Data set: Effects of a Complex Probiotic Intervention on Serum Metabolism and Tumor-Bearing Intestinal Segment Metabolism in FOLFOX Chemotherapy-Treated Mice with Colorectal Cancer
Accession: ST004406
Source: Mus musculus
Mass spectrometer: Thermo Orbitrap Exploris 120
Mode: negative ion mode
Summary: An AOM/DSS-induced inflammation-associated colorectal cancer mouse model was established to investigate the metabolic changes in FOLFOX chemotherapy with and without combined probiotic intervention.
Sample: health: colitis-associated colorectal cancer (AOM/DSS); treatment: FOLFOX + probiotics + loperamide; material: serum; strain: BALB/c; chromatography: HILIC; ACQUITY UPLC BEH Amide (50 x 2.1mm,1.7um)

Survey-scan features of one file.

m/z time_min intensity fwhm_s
509.327 0.21 3.2e6 4
319.046 0.21 2.9e6 2
214.983 0.21 2.7e6 3
465.303 0.22 2.2e9 2
188.985 0.22 7.7e7 3
479.318 0.22 5.8e7 2
931.612 0.22 5.0e7 2
117.020 0.22 4.1e7 3
493.333 0.22 3.4e7 2
201.022 0.22 3.3e7 3
477.302 0.22 2.9e7 2
265.147 0.22 1.6e7 2
349.001 0.22 1.4e7 3
491.318 0.22 9.2e6 2
505.333 0.22 8.4e6 2
293.178 0.22 6.4e6 3
547.305 0.22 6.4e6 3
365.032 0.22 6.1e6 3
309.173 0.22 5.3e6 2
204.980 0.22 5.1e6 3
337.037 0.22 4.2e6 3
349.037 0.22 3.7e6 3
245.011 0.22 2.5e6 3
563.278 0.22 2.3e6 3
351.017 0.22 2.3e6 4
172.991 0.23 2.6e8 3
339.198 0.23 1.2e8 2
321.042 0.23 8.7e7 3
187.006 0.23 5.7e7 3
187.041 0.23 4.2e7 3
203.001 0.23 1.7e7 4
333.006 0.23 1.6e7 3
463.287 0.23 1.4e7 3
186.045 0.23 1.0e7 3
245.048 0.23 5.1e6 3
93.034 0.23 4.9e6 3
363.017 0.23 3.8e6 3
485.279 0.23 3.0e6 2
353.033 0.23 2.3e6 3
311.167 0.24 1.5e8 3
325.183 0.24 1.5e8 3
297.152 0.24 5.3e7 3
481.297 0.24 7.5e6 3
212.001 0.25 9.6e8 3
574.449 0.25 6.2e7 2
588.464 0.25 3.9e7 2
223.027 0.25 2.4e7 5
239.059 0.25 2.0e7 2
303.051 0.25 1.3e7 3
112.985 0.25 1.3e7 3
165.040 0.25 1.3e7 2
313.077 0.25 1.3e7 2
188.001 0.25 8.5e6 3
126.904 0.25 5.9e6 3
462.965 0.25 5.1e6 4
79.957 0.25 4.0e6 4
302.055 0.25 3.7e6 3
233.011 0.25 3.5e6 3
224.026 0.25 3.1e6 3
240.057 0.25 2.8e6 2
497.329 0.25 2.8e6 2
1036.769 0.25 2.4e6 3
1008.737 0.25 2.4e6 2
602.444 0.26 4.1e7 2
205.159 0.26 3.1e7 4
677.533 0.26 2.2e7 3
679.548 0.26 1.9e7 3
651.518 0.26 1.7e7 3
699.517 0.26 1.6e7 3
616.460 0.26 1.6e7 3
653.533 0.26 1.5e7 3
701.532 0.26 1.3e7 3
675.517 0.26 1.3e7 3
653.298 0.26 1.2e7 3
560.433 0.26 1.1e7 3
627.518 0.26 1.1e7 3
723.517 0.26 9.6e6 3
725.532 0.26 9.2e6 3
217.017 0.26 8.2e6 3
1010.752 0.26 7.2e6 3
1012.767 0.26 6.7e6 3
141.016 0.26 6.3e6 5
425.162 0.26 6.2e6 3
727.545 0.26 3.8e6 3
1038.782 0.26 2.3e6 3
257.138 0.27 2.2e6 3
604.459 0.29 1.3e8 2
239.128 0.29 4.4e7 2
195.138 0.29 3.7e7 3
327.231 0.30 9.7e8 2
303.231 0.30 4.2e8 2
329.247 0.30 1.0e8 2
309.278 0.30 8.2e7 2
331.263 0.30 7.7e7 3
305.247 0.30 6.0e7 2
563.502 0.30 5.3e7 2
307.263 0.30 3.8e7 2
311.294 0.30 2.2e7 2
297.279 0.30 1.2e7 2
631.470 0.30 1.0e7 3
